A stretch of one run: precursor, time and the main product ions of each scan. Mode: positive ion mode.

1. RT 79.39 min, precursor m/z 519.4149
'501.4337': 100
'461.2826': 29
'502.4217': 27
'459.3936': 24
'420.4165': 16
'503.2562': 15
'445.5215': 9
'255.1808': 8
'483.2802': 8
'419.3599': 8
'500.5933': 7
'510.7990': 7
'460.3554': 7
'313.1096': 6
'425.1337': 6
'443.3366': 6
'195.0849': 6
'327.2379': 6

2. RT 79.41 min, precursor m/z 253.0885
'168.9838': 100
'108.9265': 69
'132.9627': 19
'211.0304': 17
'126.9370': 14
'195.0356': 9
'116.9680': 8
'100.1119': 7
'150.9731': 5
'217.1578': 5
'109.1011': 4
'235.1654': 4
'123.0804': 3
'235.1456': 3
'211.1524': 3
'195.1010': 3
'149.1322': 3
'95.0854': 3

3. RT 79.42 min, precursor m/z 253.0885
'210.9829': 100
'235.1229': 58
'194.9871': 22
'192.9371': 13
'217.1695': 9
'168.9499': 8
'207.2171': 6
'236.1462': 4
'151.0595': 4
'225.1638': 3
'177.1927': 3
'137.1287': 3
'211.8246': 3
'175.1475': 3
'197.1220': 3
'165.1329': 3
'100.0707': 3
'181.1382': 2

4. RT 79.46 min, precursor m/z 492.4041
'448.3637': 100
'475.3963': 19
'447.3941': 13
'449.0394': 5
'433.3373': 4
'476.2742': 4
'457.5273': 2

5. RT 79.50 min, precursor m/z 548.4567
'530.4752': 100
'531.4033': 63
'449.3505': 48
'448.3767': 21
'488.5413': 21
'490.3696': 17
'512.4402': 16
'493.3592': 14
'489.5438': 13
'418.3137': 12
'306.2357': 12
'513.4424': 11
'475.5506': 10
'504.4491': 9
'503.6159': 8
'529.5234': 8
'491.4748': 8
'514.3801': 7

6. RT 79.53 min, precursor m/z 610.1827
'285.0096': 100
'355.0696': 98
'221.0840': 58
'299.0618': 49
'149.0448': 46
'281.0511': 37
'400.9839': 28
'239.0944': 25
'283.2632': 22
'266.9988': 18
'344.9758': 17
'418.9952': 16
'167.0553': 11
'100.1121': 11
'415.0364': 6
'326.9664': 6
'225.0424': 5
'268.9800': 4

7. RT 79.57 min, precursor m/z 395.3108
'377.3157': 100
'335.3005': 19
'359.4023': 17
'151.1396': 13
'378.2691': 12
'193.1030': 12
'109.1348': 9
'123.1139': 8
'137.0929': 8
'349.3452': 8
'337.2142': 8
'307.3247': 7
'125.1484': 6
'293.2861': 6
'165.1338': 6
'321.2608': 5
'263.2127': 5
'111.0603': 5

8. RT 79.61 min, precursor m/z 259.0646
'241.1328': 100
'242.0335': 57
'199.1745': 50
'217.1161': 39
'201.1275': 15
'175.1995': 15
'185.1354': 11
'156.9993': 10
'223.1431': 9
'133.0913': 7
'231.2259': 7
'161.0614': 6
'227.1407': 6
'117.0778': 6
'135.0249': 5
'193.0783': 5
'173.0453': 5
'211.1152': 4

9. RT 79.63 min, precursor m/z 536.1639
'299.0615': 100
'281.0509': 83
'149.0447': 63
'415.0362': 43
'344.9760': 25
'359.0277': 15
'221.0840': 12
'167.0552': 12
'223.0632': 11
'341.0177': 10
'100.1120': 9
'326.9653': 8
'239.0947': 6
'417.8560': 5
'147.0654': 5
'225.0426': 5
'476.8702': 3
'355.0700': 3

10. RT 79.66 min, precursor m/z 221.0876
'221.0876': 100
'118.9836': 33
'161.0304': 29
'179.0410': 8
'104.9679': 3
'132.9992': 2
'116.9679': 2
'102.9523': 2
'160.9262': 1
'136.9942': 1
'90.9522': 1

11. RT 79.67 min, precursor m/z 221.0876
'203.0807': 100
'161.0068': 50
'175.1924': 19
'179.0254': 19
'163.0203': 16
'164.9951': 13
'123.0767': 10
'137.1361': 9
'193.1386': 8
'151.0462': 7
'204.1996': 7
'119.0695': 5
'164.0771': 5
'109.1194': 4
'147.0768': 4
'95.1147': 3
'185.1207': 3
'202.2215': 3

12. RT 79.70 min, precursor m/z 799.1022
'781.7870': 100
'739.6035': 47
'780.7400': 36
'740.5679': 21
'604.9953': 18
'764.2725': 18
'725.7482': 17
'183.9521': 16
'429.0865': 16
'741.5549': 15
'782.7784': 13
'524.4163': 10
'754.9481': 9
'657.6747': 9
'723.6301': 8
'525.4340': 8
'738.6847': 8
'565.4478': 8

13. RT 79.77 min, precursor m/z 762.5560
'100.1122': 100
'184.0731': 54
'551.3275': 15
'607.3904': 12
'495.2652': 8
'663.4531': 3
'185.0766': 2

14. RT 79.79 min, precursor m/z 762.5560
'663.5096': 100
'183.9992': 12
'607.4441': 10
'744.7241': 6
'745.7334': 4

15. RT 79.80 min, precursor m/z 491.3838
'473.3445': 100
'431.3559': 22
'474.2162': 17
'403.2318': 13
'433.2692': 13
'449.7150': 12
'482.9518': 11
'455.3433': 11
'392.3192': 7
'435.2534': 7
'445.4014': 6
'417.3204': 6
'434.4026': 6
'391.3727': 6
'193.0040': 5
'446.3951': 4
'375.4129': 4
'333.2266': 4

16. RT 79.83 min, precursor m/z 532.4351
'515.3362': 100
'514.3721': 49
'433.3628': 48
'472.3654': 11
'474.4094': 10
'497.2936': 10
'402.2221': 5
'475.2595': 5
'496.4129': 5
'488.3675': 5
'444.3129': 4
'458.4544': 4
'516.5546': 4
'498.3298': 4
'456.2579': 4
'345.3427': 4
'489.4929': 4
'447.3931': 3

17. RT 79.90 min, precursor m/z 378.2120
'360.3196': 100
'361.2896': 76
'100.1288': 33
'318.2206': 21
'359.3594': 20
'99.0216': 19
'319.0942': 16
'321.1019': 15
'343.1656': 15
'342.2612': 14
'97.0680': 13
'248.1483': 13
'113.1005': 13
'315.0554': 13
'320.0619': 12
'123.0891': 11
'325.1694': 11
'335.2600': 10

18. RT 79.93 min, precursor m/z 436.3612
'391.2520': 100
'100.0833': 82
'418.3625': 35
'419.3735': 16
'324.9798': 9
'324.0789': 8
'376.3000': 7
'401.2820': 7
'322.9757': 7
'378.3571': 5
'337.3488': 5
'400.3500': 5
'322.3461': 4
'99.0870': 4
'380.2869': 3
'123.0270': 3
'377.3612': 3
'213.0238': 3

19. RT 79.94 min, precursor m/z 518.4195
'500.4269': 100
'518.4246': 97
'419.4149': 71
'501.3761': 67
'473.3710': 30
'458.4168': 25
'483.3293': 25
'460.3535': 22
'459.3093': 18
'388.2937': 16
'401.2966': 15
'461.3520': 14
'499.5006': 13
'474.5123': 13
'387.3071': 10
'441.3207': 10
'329.0976': 9
'442.3981': 9

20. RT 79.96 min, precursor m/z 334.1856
'317.2144': 100
'316.2653': 83
'171.0142': 45
'97.1019': 44
'101.1166': 41
'113.0933': 37
'274.1887': 27
'115.0703': 26
'167.0956': 26
'299.1602': 25
'99.0651': 24
'109.0839': 20
'148.9585': 19
'292.0916': 18
'204.1346': 18
'157.0881': 18
'288.1513': 16
'123.0924': 16

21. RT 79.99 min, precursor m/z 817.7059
'183.9860': 100
'799.6808': 69
'184.9455': 18
'800.6436': 17
'759.6791': 10
'757.8403': 10
'186.0313': 8
'781.7876': 7
'760.6864': 6
'687.4152': 6
'756.8358': 6
'772.0344': 4
'816.1622': 4
'469.4445': 4
'423.3538': 3
'758.6893': 3
'729.6378': 3
'632.6174': 3

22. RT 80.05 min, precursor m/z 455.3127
'455.3105': 100
'437.4069': 24
'438.4080': 7
'395.1529': 6
'208.9824': 5
'397.2498': 4
'323.1778': 4
'329.1382': 4
'315.1952': 4
'325.2306': 3
'419.3159': 3
'446.7695': 3
'281.1523': 3
'307.1431': 2
'267.1598': 2
'381.3240': 2
'261.1404': 2
'367.3151': 2

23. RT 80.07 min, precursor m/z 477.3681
'459.3589': 100
'460.2157': 59
'417.2868': 28
'419.3876': 20
'403.2356': 10
'441.4291': 10
'415.3768': 9
'347.2424': 8
'151.1828': 7
'370.1138': 6
'389.4466': 6
'255.0860': 6
'401.2727': 6
'431.3557': 6
'329.1548': 5
'321.2655': 4
'421.3000': 4
'315.1514': 4

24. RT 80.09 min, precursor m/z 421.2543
'403.3073': 100
'361.1438': 26
'363.2187': 12
'277.0345': 12
'404.2304': 12
'309.2061': 10
'379.2600': 9
'226.9279': 9
'385.3747': 9
'295.1364': 8
'123.0891': 8
'276.2086': 7
'291.0860': 7
'127.1568': 7
'375.2793': 6
'239.1515': 6
'154.9401': 6
'347.1571': 5

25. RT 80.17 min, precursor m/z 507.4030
'489.3742': 100
'462.3839': 70
'450.0819': 19
'447.3469': 18
'449.3022': 14
'461.4712': 13
'490.2879': 13
'471.4781': 11
'448.3718': 9
'433.2259': 5
'443.5219': 4
'479.4205': 4
'463.2833': 4
'432.2394': 3
'123.0689': 3
'253.1501': 3
'419.4005': 3
'391.2908': 3

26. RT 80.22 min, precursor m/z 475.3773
'419.2864': 100
'457.3540': 50
'289.1474': 20
'317.1532': 19
'458.1677': 18
'141.0970': 15
'415.2553': 15
'417.3274': 14
'303.2163': 14
'155.1658': 11
'401.2914': 9
'418.3072': 9
'169.1719': 9
'307.2828': 8
'387.3381': 8
'363.2428': 7
'335.3103': 7
'239.1471': 7

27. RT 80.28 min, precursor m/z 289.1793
'271.2149': 100
'229.0794': 62
'106.0254': 44
'272.1646': 18
'107.0680': 17
'261.2585': 15
'229.9649': 15
'227.0608': 13
'247.1525': 13
'231.1883': 12
'233.1630': 9
'193.1990': 9
'175.1434': 8
'224.8935': 8
'243.1986': 7
'189.0984': 6
'253.1286': 6
'217.1800': 6

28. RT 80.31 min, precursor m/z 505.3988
'487.4231': 100
'488.3841': 29
'445.3789': 19
'417.3668': 13
'469.4274': 12
'429.3422': 9
'209.0869': 9
'447.4020': 9
'471.3346': 8
'405.3143': 7
'448.4869': 7
'321.2602': 7
'443.4299': 7
'496.9383': 7
'460.4688': 6
'391.4081': 6
'413.4334': 6
'347.3737': 6

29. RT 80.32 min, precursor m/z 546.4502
'447.3007': 100
'529.4406': 29
'528.4023': 15
'486.4119': 2
'510.6819': 2

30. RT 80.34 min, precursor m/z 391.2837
'279.0828': 100
'148.9523': 99
'113.0616': 36
'260.9764': 22
'166.9794': 20
'373.3450': 14
'331.1596': 2
'233.1938': 2
'333.2704': 2
'374.3447': 2

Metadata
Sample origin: Mus musculus
Acquired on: LTQ Orbitrap Velos Pro
Study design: Lipidomics of mouse lung after infection with wild-type or mutant H7N9 influenza virus, compared with mock inoculation. Lungs were collected at 1, 2, 4 and 7 days after infection with about 5 biological replicates per group.
Method: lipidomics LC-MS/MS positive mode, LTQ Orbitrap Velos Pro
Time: 1 days
Material: lung
Study: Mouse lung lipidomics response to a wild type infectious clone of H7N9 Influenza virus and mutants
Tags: omics, lipidomics, H7N9
